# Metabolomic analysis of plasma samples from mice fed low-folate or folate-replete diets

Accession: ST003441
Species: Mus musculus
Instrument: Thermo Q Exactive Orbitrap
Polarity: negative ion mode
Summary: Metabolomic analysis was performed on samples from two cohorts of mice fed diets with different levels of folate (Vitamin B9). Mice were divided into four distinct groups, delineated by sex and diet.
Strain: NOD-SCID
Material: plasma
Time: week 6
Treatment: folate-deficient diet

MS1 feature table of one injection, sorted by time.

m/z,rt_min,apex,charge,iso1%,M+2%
111.009,8.54,1.2e5,-,-,-
232.083,8.54,1.1e5,-,-,-
887.922,8.54,1.1e5,-,-,-
193.014,8.54,9.7e4,-,-,-
152.872,8.54,7.9e4,-,-,-
887.821,8.54,7.0e4,-,-,-
363.024,8.54,5.5e4,-,-,-
112.988,8.54,5.2e4,-,-,-
273.110,8.54,5.2e4,-,-,-
256.879,8.54,4.3e4,-,-,-
173.010,8.56,2.5e5,-,-,-
142.999,8.56,2.2e5,-,-,-
138.876,8.56,1.4e5,-,-,-
301.105,8.56,1.3e5,-,-,-
212.929,8.56,1.0e5,-,-,-
203.093,8.56,6.0e4,-,-,-
140.873,8.56,4.9e4,-,-,-
175.829,8.56,4.6e4,-,-,-
154.869,8.56,4.4e4,-,-,-
210.983,8.56,3.7e4,-,-,-
195.011,8.56,3.1e4,-,-,-
190.036,8.56,2.9e4,-,-,-
209.067,8.56,2.7e4,-,-,-
258.983,8.58,2.8e5,-,-,-
260.981,8.58,2.7e5,-,-,-
285.046,8.58,1.4e5,-,-,-
114.031,8.58,1.3e5,-,-,-
152.884,8.58,1.3e5,-,-,-
270.899,8.58,9.3e4,-,-,-
262.094,8.58,9.0e4,-,-,-
247.041,8.58,8.4e4,-,-,-
226.013,8.58,7.3e4,-,-,-
417.180,8.58,7.3e4,-,-,-
366.887,8.58,6.8e4,-,-,-
329.153,8.58,6.5e4,-,-,-
440.874,8.58,5.4e4,-,-,-
648.147,8.58,4.7e4,-,-,-
338.053,8.58,4.5e4,-,-,-
294.994,8.58,4.2e4,-,-,-
423.928,8.58,4.0e4,-,-,-
192.024,8.58,3.8e4,-,-,-
269.901,8.58,2.8e4,-,-,-
311.913,8.60,2.5e5,-,-,-
329.923,8.60,1.8e5,-,-,-
257.925,8.60,1.8e5,-,-,-
363.107,8.60,1.1e5,-,-,-
259.921,8.60,1.1e5,-,-,-
306.014,8.60,9.8e4,-,-,-
289.909,8.60,9.7e4,-,-,-
275.936,8.60,9.3e4,-,-,-
363.972,8.60,7.9e4,-,-,-
161.843,8.60,7.8e4,-,-,-
277.932,8.60,6.9e4,-,-,-
792.536,8.60,6.6e4,-,-,-
419.934,8.60,5.8e4,-,-,-
380.906,8.60,5.6e4,-,-,-
316.903,8.60,5.0e4,-,-,-
272.795,8.60,4.4e4,-,-,-
284.050,8.60,3.6e4,-,-,-
256.047,8.60,3.4e4,-,-,-
164.840,8.60,3.4e4,-,-,-
219.809,8.60,3.1e4,-,-,-
515.104,8.60,3.0e4,-,-,-
268.801,8.62,1.7e5,-,-,-
270.798,8.62,1.0e5,-,-,-
266.804,8.62,9.2e4,-,-,-
361.975,8.62,8.3e4,-,-,-
335.903,8.62,7.8e4,-,-,-
260.918,8.62,7.6e4,-,-,-
315.906,8.62,7.2e4,-,-,-
269.015,8.62,5.7e4,-,-,-
172.073,8.62,4.4e4,-,-,-
145.015,8.62,3.9e4,-,-,-
222.805,8.62,3.4e4,-,-,-
371.067,8.62,2.7e4,-,-,-
287.912,8.64,2.2e5,-,-,-
233.925,8.64,2.0e5,1,16,-
234.922,8.64,1.4e5,-,-,-
464.982,8.64,9.3e4,-,-,-
420.647,8.64,8.8e4,-,-,-
406.903,8.64,8.3e4,-,-,-
990.912,8.64,7.0e4,-,-,-
290.907,8.64,6.7e4,-,-,-
252.942,8.64,6.2e4,-,-,-
162.843,8.64,4.7e4,-,-,-
364.955,8.64,4.7e4,-,-,-
208.846,8.64,4.6e4,-,-,-
365.969,8.64,4.0e4,-,-,-
396.866,8.64,3.9e4,-,-,-
242.104,8.64,3.5e4,-,-,-
146.867,8.66,2.1e5,-,-,-
96.922,8.66,1.6e5,-,-,-
396.985,8.66,1.2e5,-,-,-
888.222,8.66,1.2e5,-,-,-
71.014,8.66,1.1e5,-,-,-
842.307,8.66,1.1e5,1,52,-
364.890,8.66,1.1e5,-,-,-
215.017,8.66,9.3e4,-,-,-
437.989,8.66,9.1e4,-,-,-
148.864,8.66,7.8e4,-,-,-
275.054,8.66,7.7e4,-,-,-
387.004,8.66,7.5e4,-,-,-
210.843,8.66,7.0e4,-,-,-
189.089,8.66,6.8e4,-,-,-
342.132,8.66,6.7e4,-,-,-
197.958,8.66,6.7e4,-,-,-
159.846,8.66,4.4e4,-,-,-
362.957,8.66,4.1e4,-,-,-
236.078,8.66,3.8e4,-,-,-
133.087,8.66,3.8e4,-,-,-
198.061,8.66,2.7e4,-,-,-
144.870,8.68,2.1e5,-,-,-
265.020,8.68,1.5e5,-,-,-
549.057,8.68,1.5e5,-,-,-
986.802,8.68,1.1e5,-,-,-
290.089,8.68,1.1e5,-,-,-
548.061,8.68,1.1e5,-,-,-
241.029,8.68,7.5e4,-,-,-
421.931,8.68,6.8e4,-,-,-
986.579,8.68,6.6e4,-,-,-
137.025,8.68,6.5e4,-,-,-
223.009,8.68,5.7e4,-,-,-
794.553,8.68,5.7e4,-,-,-
134.884,8.68,5.2e4,-,-,-
793.539,8.68,4.3e4,-,-,-
506.060,8.70,2.6e5,-,-,-
160.062,8.70,2.4e5,-,-,-
117.020,8.70,1.5e5,-,-,-
304.017,8.70,1.2e5,-,-,-
284.031,8.70,1.2e5,-,-,-
131.035,8.70,8.1e4,-,-,-
284.776,8.70,6.4e4,-,-,-
398.982,8.70,5.4e4,-,-,-
134.048,8.70,5.1e4,-,-,-
323.099,8.70,4.2e4,-,-,-
102.020,8.70,3.9e4,-,-,-
150.887,8.71,1.3e5,-,-,-
247.061,8.71,1.0e5,-,-,-
108.902,8.71,8.8e4,-,-,-
88.004,8.71,7.0e4,-,-,-
206.104,8.71,6.6e4,-,-,-
110.899,8.71,5.9e4,-,-,-
468.154,8.71,4.7e4,-,-,-
94.983,8.71,4.6e4,-,-,-
173.082,8.71,3.7e4,-,-,-
160.842,8.73,2.2e5,-,-,-
129.020,8.73,2.0e5,-,-,-
162.840,8.73,2.0e5,-,-,-
313.057,8.73,1.8e5,-,-,-
130.051,8.73,1.8e5,-,-,-
403.083,8.73,1.5e5,-,-,-
136.892,8.73,1.4e5,-,-,-
483.023,8.73,1.1e5,-,-,-
285.115,8.73,9.7e4,-,-,-
303.121,8.73,8.7e4,-,-,-
405.080,8.73,6.9e4,-,-,-
249.058,8.73,5.4e4,-,-,-
376.966,8.73,3.5e4,-,-,-
199.805,8.75,2.2e5,-,-,-
217.019,8.75,1.6e5,-,-,-
294.011,8.75,7.8e4,-,-,-
217.115,8.75,7.0e4,-,-,-
105.019,8.75,6.5e4,-,-,-
154.881,8.75,5.8e4,-,-,-
164.836,8.75,5.4e4,-,-,-
338.063,8.75,4.2e4,-,-,-
153.093,8.75,3.6e4,-,-,-
176.827,8.77,2.1e5,-,-,-
888.022,8.77,1.2e5,-,-,-
233.044,8.77,8.7e4,-,-,-
485.020,8.77,8.5e4,-,-,-
340.989,8.77,7.1e4,-,-,-
120.997,8.77,4.5e4,-,-,-
542.979,8.77,4.3e4,-,-,-
201.078,8.77,3.9e4,-,-,-
257.034,8.77,3.7e4,-,-,-
166.994,8.77,3.6e4,-,-,-
125.097,8.77,3.3e4,-,-,-
125.900,8.79,2.2e5,-,-,-
215.013,8.79,7.9e4,-,-,-
214.998,8.79,7.6e4,-,-,-
82.954,8.79,4.7e4,-,-,-
84.009,8.79,4.4e4,-,-,-
275.000,8.81,1.9e5,-,-,-
214.949,8.81,1.6e5,-,-,-
308.099,8.81,1.3e5,-,-,-
168.051,8.81,1.2e5,-,-,-
255.823,8.81,1.1e5,-,-,-
807.109,8.81,8.4e4,-,-,-
116.973,8.81,8.4e4,-,-,-
427.061,8.81,8.3e4,-,-,-
322.083,8.81,7.6e4,-,-,-
116.036,8.81,7.1e4,-,-,-
418.967,8.81,6.8e4,-,-,-
219.809,8.81,5.1e4,-,-,-
216.945,8.81,4.6e4,-,-,-
438.143,8.81,4.6e4,-,-,-
202.073,8.81,3.3e4,-,-,-
83.025,8.81,3.0e4,-,-,-
177.093,8.81,2.6e4,-,-,-
176.010,8.83,1.6e5,-,-,-
83.014,8.83,1.3e5,-,-,-
220.808,8.83,1.2e5,-,-,-
424.068,8.83,1.1e5,-,-,-
173.832,8.83,1.1e5,-,-,-
276.997,8.83,8.5e4,-,-,-
251.918,8.83,8.1e4,-,-,-
224.013,8.83,7.4e4,-,-,-
426.067,8.83,6.2e4,-,-,-
178.007,8.83,6.1e4,-,-,-
259.817,8.83,5.3e4,-,-,-
199.000,8.83,4.6e4,-,-,-
137.105,8.83,3.7e4,-,-,-
321.082,8.83,3.1e4,-,-,-
139.007,8.85,1.7e5,-,-,-
74.025,8.85,1.5e5,-,-,-
215.115,8.85,1.3e5,-,-,-
257.820,8.85,1.3e5,-,-,-
253.915,8.85,1.2e5,-,-,-
200.054,8.85,1.1e5,-,-,-
212.055,8.85,8.9e4,-,-,-
218.807,8.85,8.6e4,-,-,-
255.913,8.85,7.5e4,-,-,-
146.025,8.85,5.2e4,-,-,-
294.180,8.85,4.8e4,-,-,-
306.101,8.87,2.2e5,-,-,-
384.121,8.87,8.5e4,-,-,-
141.092,8.87,4.6e4,-,-,-
259.092,8.87,4.6e4,-,-,-
256.990,8.87,4.3e4,-,-,-
208.987,8.87,3.9e4,-,-,-
72.009,8.87,3.6e4,-,-,-
78.919,8.87,3.4e4,-,-,-
120.070,8.87,2.7e4,-,-,-
212.021,8.89,1.3e5,-,-,-
379.070,8.89,1.2e5,-,-,-
159.067,8.89,7.2e4,-,-,-
305.104,8.89,6.9e4,-,-,-
214.018,8.89,4.8e4,-,-,-
282.252,8.89,4.8e4,-,-,-
280.237,8.89,3.9e4,-,-,-
86.025,8.89,3.0e4,-,-,-
303.126,8.91,2.1e5,-,-,-
292.073,8.91,1.6e5,-,-,-
271.103,8.91,1.4e5,-,-,-
347.076,8.91,6.1e4,-,-,-
365.151,8.91,6.0e4,-,-,-
214.811,8.91,5.1e4,-,-,-
226.049,8.91,5.0e4,-,-,-
331.115,8.91,4.5e4,-,-,-
173.958,8.91,4.1e4,-,-,-
154.088,8.91,3.2e4,-,-,-
124.041,8.91,3.2e4,-,-,-
188.021,8.93,2.5e5,-,-,-
316.116,8.93,1.8e5,-,-,-
167.055,8.93,2.9e4,-,-,-
177.041,8.95,2.7e5,-,-,-
328.117,8.95,1.2e5,-,-,-
112.052,8.95,9.0e4,-,-,-
110.073,8.95,7.6e4,-,-,-
294.070,8.95,7.6e4,-,-,-
136.052,8.95,7.3e4,-,-,-
335.130,8.95,6.8e4,-,-,-
144.111,8.95,6.0e4,-,-,-
436.082,8.95,4.1e4,-,-,-
376.082,8.95,3.1e4,-,-,-
387.166,8.97,2.8e5,-,-,-
162.071,8.97,2.5e5,-,-,-
439.149,8.97,2.1e5,1,25,-
197.023,8.97,2.0e5,-,-,-
185.056,8.97,1.0e5,-,-,-
118.080,8.97,5.4e4,-,-,-
196.073,8.97,4.8e4,-,-,-
341.073,8.97,4.5e4,-,-,-
212.066,8.99,2.3e5,-,-,-
155.060,8.99,1.8e5,-,-,-
343.138,8.99,1.4e5,-,-,-
162.077,8.99,1.1e5,-,-,-
316.126,8.99,1.1e5,-,-,-
190.018,8.99,8.8e4,-,-,-
436.165,8.99,7.8e4,-,-,-
519.161,8.99,6.3e4,-,-,-
544.157,8.99,5.9e4,-,-,-
479.089,8.99,5.8e4,-,-,-
340.126,8.99,5.7e4,-,-,-
118.041,8.99,4.7e4,-,-,-
79.957,8.99,3.6e4,-,-,-
352.094,9.00,2.3e5,-,-,-
224.066,9.00,2.0e5,-,-,-
114.028,9.00,1.5e5,-,-,-
83.014,9.00,1.5e5,-,-,-
137.036,9.00,1.3e5,-,-,-
299.026,9.00,1.0e5,-,-,-
305.096,9.00,8.2e4,-,-,-
367.291,9.00,6.3e4,-,-,-
198.050,9.00,5.7e4,-,-,-
342.997,9.00,5.0e4,-,-,-
571.152,9.00,4.8e4,-,-,-
141.020,9.00,3.8e4,-,-,-
136.992,9.00,3.8e4,-,-,-
277.033,9.00,3.8e4,-,-,-
520.158,9.02,1.9e5,-,-,-
92.048,9.02,1.6e5,-,-,-
393.103,9.02,6.1e4,-,-,-
261.150,9.02,5.7e4,-,-,-
158.127,9.02,5.4e4,-,-,-
319.107,9.02,5.0e4,-,-,-
152.044,9.04,1.0e5,-,-,-
99.045,9.04,8.1e4,-,-,-
175.062,9.04,8.0e4,-,-,-
215.056,9.04,6.9e4,-,-,-
161.010,9.04,5.6e4,-,-,-
807.019,9.04,3.9e4,-,-,-
462.098,9.06,1.3e5,-,-,-
268.104,9.06,7.6e4,-,-,-
215.812,9.06,6.5e4,-,-,-
221.155,9.06,5.2e4,-,-,-
447.089,9.06,4.3e4,-,-,-
257.034,9.06,4.0e4,-,-,-
176.045,9.08,2.2e5,-,-,-
217.020,9.08,1.1e5,-,-,-
550.177,9.08,8.7e4,-,-,-
218.807,9.08,7.6e4,-,-,-
366.925,9.08,7.1e4,-,-,-
223.009,9.08,5.3e4,-,-,-
89.026,9.08,5.3e4,-,-,-
218.811,9.10,1.1e5,-,-,-
385.079,9.10,9.9e4,-,-,-
294.014,9.10,7.6e4,-,-,-
204.057,9.10,6.1e4,-,-,-
299.099,9.10,5.7e4,-,-,-
199.000,9.10,4.8e4,-,-,-
122.025,9.10,4.1e4,-,-,-
217.038,9.12,2.2e5,-,-,-
141.017,9.12,2.0e5,-,-,-
127.898,9.12,1.8e5,-,-,-
887.821,9.12,1.2e5,-,-,-
216.810,9.12,1.1e5,-,-,-
139.985,9.12,9.6e4,-,-,-
278.982,9.12,8.5e4,-,-,-
187.062,9.12,6.7e4,-,-,-
127.040,9.12,4.9e4,-,-,-
100.041,9.12,4.7e4,-,-,-
157.032,9.12,3.3e4,-,-,-
225.796,9.14,2.2e5,-,-,-
148.991,9.14,1.7e5,-,-,-
569.153,9.14,1.2e5,-,-,-
261.060,9.14,1.2e5,-,-,-
247.064,9.14,1.2e5,1,29,-
97.030,9.14,1.1e5,-,-,-
285.035,9.14,8.3e4,-,-,-
349.163,9.14,7.6e4,-,-,-
222.805,9.14,6.3e4,-,-,-
329.067,9.14,6.1e4,-,-,-
389.088,9.14,6.1e4,-,-,-
300.113,9.14,5.5e4,-,-,-
280.980,9.14,5.4e4,-,-,-
81.035,9.14,4.1e4,-,-,-
307.085,9.16,2.8e5,-,-,-
239.023,9.16,1.5e5,-,-,-
75.009,9.16,1.5e5,-,-,-
72.993,9.16,1.2e5,-,-,-
390.145,9.16,1.2e5,-,-,-
265.020,9.16,1.2e5,-,-,-
284.034,9.16,1.2e5,-,-,-
127.021,9.16,1.1e5,-,-,-
214.948,9.16,1.0e5,-,-,-
284.030,9.16,1.0e5,-,-,-
221.013,9.16,1.0e5,-,-,-
110.025,9.16,8.6e4,-,-,-
314.100,9.16,8.4e4,-,-,-
248.058,9.16,8.0e4,-,-,-
187.042,9.16,6.9e4,-,-,-
141.005,9.16,6.6e4,-,-,-
269.046,9.16,5.2e4,-,-,-
77.970,9.16,4.7e4,-,-,-
135.945,9.16,4.5e4,-,-,-
217.115,9.16,3.6e4,-,-,-
125.025,9.18,2.5e5,-,-,-
149.046,9.18,2.4e5,-,-,-
205.053,9.18,2.4e5,-,-,-
118.981,9.18,2.3e5,-,-,-
385.117,9.18,2.1e5,-,-,-
73.030,9.18,1.9e5,-,-,-
169.099,9.18,1.8e5,-,-,-
91.778,9.18,1.2e5,-,-,-
227.794,9.18,9.2e4,-,-,-
381.103,9.18,8.5e4,-,-,-
625.149,9.18,8.0e4,-,-,-
490.978,9.18,7.9e4,-,-,-
298.990,9.18,7.0e4,-,-,-
300.121,9.18,6.8e4,-,-,-
127.077,9.18,6.4e4,-,-,-
284.268,9.18,6.2e4,-,-,-
306.089,9.18,6.1e4,-,-,-
384.120,9.18,6.0e4,-,-,-
185.155,9.18,5.5e4,-,-,-
170.119,9.18,5.5e4,-,-,-
324.119,9.18,5.4e4,-,-,-
277.033,9.18,5.2e4,-,-,-
